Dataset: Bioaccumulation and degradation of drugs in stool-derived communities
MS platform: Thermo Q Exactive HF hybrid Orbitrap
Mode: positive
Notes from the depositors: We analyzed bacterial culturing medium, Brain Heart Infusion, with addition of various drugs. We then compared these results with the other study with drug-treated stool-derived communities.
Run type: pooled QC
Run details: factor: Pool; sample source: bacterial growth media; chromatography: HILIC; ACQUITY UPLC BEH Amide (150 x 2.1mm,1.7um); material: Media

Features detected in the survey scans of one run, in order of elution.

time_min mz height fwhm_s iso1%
1.24 182.0925 3.2e5 5 -
1.25 259.1079 4.3e6 7 11
1.25 120.0810 2.1e6 9 10
1.25 231.1340 1.2e6 8 -
1.25 177.1387 5.2e5 6 -
1.25 239.1755 5.0e5 8 -
1.25 311.0736 4.7e5 7 -
1.25 273.1922 4.0e5 7 -
1.25 334.1498 3.5e5 5 -
1.25 127.0391 1.4e6 7 13
1.25 278.1865 4.1e5 9 -
1.26 301.1296 3.9e6 7 16
1.26 278.1408 4.9e5 6 -
1.26 242.0222 4.0e5 4 -
1.27 169.0584 9.3e5 4 -
1.27 229.1382 6.3e5 4 -
1.27 182.1540 3.2e5 7 -
1.28 259.1289 4.2e5 12 -
1.29 316.1027 3.7e6 5 17
1.29 315.1091 2.2e6 6 8
1.29 446.1958 9.4e5 12 -
1.29 207.1057 8.0e5 7 24
1.29 227.0114 4.7e5 6 -
1.29 344.0542 3.7e5 6 -
1.29 140.0530 3.3e5 5 -
1.29 81.0175 2.4e6 6 -
1.30 132.0657 7.3e5 6 -
1.30 144.0656 5.0e5 6 -
1.30 212.0916 4.3e5 16 -
1.30 263.1063 3.2e5 7 -
1.31 195.1129 7.8e5 7 -
1.32 224.0918 7.0e5 5 -
1.32 216.9058 4.2e5 6 -
1.32 168.0479 3.6e5 5 -
1.32 156.0656 3.2e5 8 -
1.32 342.2025 3.6e6 14 20
1.32 241.1548 1.5e6 9 12
1.32 181.1336 1.3e6 15 13
1.32 223.1441 1.2e6 9 14
1.32 316.1868 1.1e6 15 17
